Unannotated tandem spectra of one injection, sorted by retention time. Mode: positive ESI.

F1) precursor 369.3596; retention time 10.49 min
[67.0535,19] [69.0684,11] [79.0537,10] [81.0686,32] [83.0843,9]
[91.0530,23] [93.0688,28] [95.0843,50] [97.0995,7] [105.0686,46]
[106.0731,6] [107.0841,30] [109.1000,59] [119.0841,51] [121.0997,23]
[123.1160,13] [131.0832,7] [133.0997,42] [135.1145,42] [145.0990,10]
[147.1152,100] [148.1177,15] [149.1301,22] [159.1161,15] [161.1307,67]
[162.1340,10] [163.1448,6] [173.1322,8] [175.1465,29] [187.1479,12]
[189.1612,9] [201.1626,11] [215.1789,14] [229.1953,6] [243.2089,6]
[259.2424,6]

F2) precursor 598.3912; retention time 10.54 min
[124.0854,100] [125.0218,5] [171.9690,6] [197.0782,7] [207.0976,7]
[337.1635,6] [363.1748,10] [521.2744,6] [595.3853,9] [596.3979,8]

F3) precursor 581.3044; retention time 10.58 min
[97.0636,5] [137.0536,5] [140.0446,4] [181.0857,4] [197.0767,3]
[270.1125,3] [275.1607,4] [307.1452,4] [323.1415,4] [341.1545,4]
[349.1526,3] [452.3614,100] [453.3651,28] [454.3744,11] [579.3475,4]

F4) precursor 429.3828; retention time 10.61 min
[136.0863,3] [137.0939,7] [149.0927,5] [163.1083,9] [164.0814,26]
[165.0893,100] [166.0945,9] [175.1126,3] [177.0903,12] [178.0919,3]
[191.1031,8] [205.1221,12] [427.3013,3]

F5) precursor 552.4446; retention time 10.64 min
[124.0868,11] [145.0999,11] [179.0695,7] [183.1179,7] [191.0659,6]
[197.0742,7] [212.1464,8] [237.1096,10] [245.1125,6] [263.1270,6]
[324.1424,8] [325.1615,6] [449.2543,7] [479.2676,7] [483.2498,6]
[497.2292,6] [549.3303,6] [550.6246,100]

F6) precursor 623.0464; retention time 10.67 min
[123.0398,8] [206.9665,5] [211.0944,4] [287.9468,4] [289.9395,9]
[331.9504,7] [349.9630,5] [354.9474,4] [391.9658,4] [393.9722,19]
[413.9703,11] [415.9745,7] [455.9889,14] [475.9928,17] [477.9865,33]
[540.0084,100] [541.0108,13] [558.0174,30] [559.0158,6]

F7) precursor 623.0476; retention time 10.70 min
[125.9903,5] [247.9330,5] [291.9396,6] [331.9526,12] [351.9560,6]
[353.9572,4] [373.9720,4] [393.9718,27] [413.9750,11] [415.9699,9]
[455.9880,13] [456.9822,4] [457.9828,4] [475.9921,15] [477.9834,30]
[478.9872,8] [540.0038,100] [541.0038,7] [558.0135,25] [559.0286,4]
[621.4256,4]

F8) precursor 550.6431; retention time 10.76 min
[80.9474,61] [123.0410,58] [131.0833,52] [166.0695,64] [175.0382,58]
[193.0796,65] [237.1125,61] [265.1011,100] [277.1393,79] [381.1824,78]
[423.2169,50] [493.2208,58] [547.3342,55] [547.3783,50]

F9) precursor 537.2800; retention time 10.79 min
[236.2333,10] [252.2674,13] [264.2681,100] [265.2711,14] [282.2769,14]
[283.2783,8] [363.1736,3]

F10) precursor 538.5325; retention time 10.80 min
[121.1001,4] [123.0415,4] [181.0811,3] [236.2360,7] [252.2690,25]
[256.2566,5] [264.2667,100] [265.2695,17] [282.2775,22] [367.1720,3]

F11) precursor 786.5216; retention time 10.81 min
[146.9760,4] [164.0082,12] [184.0717,100] [189.0986,5] [253.1074,5]
[265.1572,4] [295.1512,6] [341.1519,6] [467.2386,5] [540.3426,4]
[560.5003,5] [607.3745,5] [623.5013,6] [645.4848,15] [646.4855,7]
[663.5076,6] [743.4652,7] [784.7021,6]

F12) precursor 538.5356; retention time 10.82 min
[123.0399,8] [179.0979,7] [181.0873,6] [193.0837,6] [195.0614,5]
[236.2338,7] [237.1092,6] [252.2770,5] [256.2626,5] [264.2664,100]
[265.2727,17] [282.2798,30] [283.2792,10] [285.0141,6] [295.1459,5]
[325.1589,5] [327.1888,5] [423.2163,5] [463.2272,5] [477.3165,5]
[497.2725,5] [535.2738,5]

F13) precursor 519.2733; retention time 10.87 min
[80.9472,19] [90.9766,32] [123.0405,33] [125.0183,10] [132.9864,12]
[137.0560,24] [158.9599,16] [163.0715,12] [177.0860,10] [181.0845,10]
[184.8879,13] [193.0818,12] [197.0790,14] [209.0773,14] [215.0319,10]
[216.9225,10] [221.1169,12] [223.0945,12] [237.1088,32] [249.1063,12]
[251.1351,11] [267.1205,17] [277.1382,14] [279.1575,10] [291.1546,11]
[293.1343,19] [295.1475,11] [349.1636,11] [349.2046,17] [516.2963,11]
[516.3629,15] [516.4739,10] [517.2667,16] [517.3081,17] [517.3712,100]
[517.4486,14]

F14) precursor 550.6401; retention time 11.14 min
[107.9687,53] [218.9201,57] [221.1143,41] [226.9445,52] [235.0898,44]
[235.1303,55] [264.2682,100] [265.1029,48] [329.1465,48] [423.2081,58]
[437.2115,40] [439.2370,38] [547.3301,56]

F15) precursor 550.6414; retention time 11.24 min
[80.9453,75] [107.9692,68] [115.9618,70] [177.0869,69] [184.8896,76]
[221.1071,65] [279.1257,55] [295.1474,100] [305.1336,65] [349.1685,55]
[379.1732,57] [547.3854,57]

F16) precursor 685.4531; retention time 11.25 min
[685.4362,100]

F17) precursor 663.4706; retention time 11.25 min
[226.9500,4] [363.1726,4] [383.1388,5] [439.2050,36] [440.2049,8]
[495.2648,99] [496.2695,34] [497.2690,9] [551.3282,100] [552.3340,38]
[553.3367,5] [607.3932,53] [608.3942,21]

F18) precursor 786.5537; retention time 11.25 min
[122.0955,34] [123.0991,4] [124.0854,100] [125.0877,6] [184.0751,4]
[495.2655,7] [551.3266,17] [552.3400,7] [607.3897,26] [608.3935,17]
[663.4564,40] [664.4591,14] [665.4604,4]

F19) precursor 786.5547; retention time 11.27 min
[122.0949,36] [123.0970,4] [124.0853,100] [125.0890,7] [184.0720,12]
[495.2640,14] [551.3247,33] [552.3364,13] [553.3393,3] [607.3897,31]
[608.3948,17] [609.3984,4] [645.4766,3] [663.4540,36] [664.4556,17]
[665.4579,3]

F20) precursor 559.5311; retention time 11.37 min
[123.0403,100] [195.0970,43] [209.0775,40] [226.9522,47] [351.1599,40]
[557.3477,41]

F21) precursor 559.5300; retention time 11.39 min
[158.9648,100] [177.0856,73] [181.0788,84] [217.0957,71] [271.1086,71]
[437.2479,61]

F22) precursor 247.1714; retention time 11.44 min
[83.0592,15] [107.0584,5] [124.0850,100] [148.0863,22]

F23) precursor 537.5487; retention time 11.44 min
[64.9768,3] [90.9751,4] [123.0402,5] [237.1096,4] [251.1254,4]
[277.1380,4] [281.0960,3] [281.2965,13] [282.2776,100] [283.2837,19]
[299.3044,23]

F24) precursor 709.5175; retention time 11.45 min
[90.9744,5] [191.0248,5] [417.2177,5] [427.2036,5] [528.4810,5]
[641.5098,100] [642.5166,37] [643.5234,15] [707.1746,5] [707.4876,5]

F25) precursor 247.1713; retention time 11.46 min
[66.0329,5] [83.0590,5] [107.0607,19] [124.0862,100] [125.0873,14]
[148.0842,15] [165.1062,6]

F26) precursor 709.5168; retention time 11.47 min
[90.9754,4] [158.9650,4] [177.0869,5] [295.1779,4] [379.2262,5]
[393.2343,3] [559.5277,5] [639.0369,3] [641.5109,100] [642.5178,41]
[643.5173,15] [706.4811,4] [707.1641,10]

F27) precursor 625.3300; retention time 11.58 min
[158.9606,3] [197.0745,4] [226.9538,4] [322.9927,3] [477.9959,5]
[540.0046,13] [541.0059,3] [558.0167,8] [622.0288,100] [623.0316,22]
[623.2895,3] [623.3286,4]

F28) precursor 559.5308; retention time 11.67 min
[90.9794,100] [297.1310,63] [373.1983,70] [438.2255,67] [520.2747,61]

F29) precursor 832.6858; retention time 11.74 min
[237.1139,100] [323.1487,80] [481.3932,78]

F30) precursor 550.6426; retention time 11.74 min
[90.9767,69] [121.0583,48] [193.0825,100] [220.0349,38] [291.1587,36]
[295.1466,56] [298.3518,48] [323.1465,43] [351.1833,69] [359.2616,37]
[532.5448,48] [547.3492,36]

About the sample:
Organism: Homo sapiens
Mass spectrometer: maXis
Clinical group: inflammatory bowel disease
Material: blood serum
Data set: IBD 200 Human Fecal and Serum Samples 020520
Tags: human, fecal, IBD
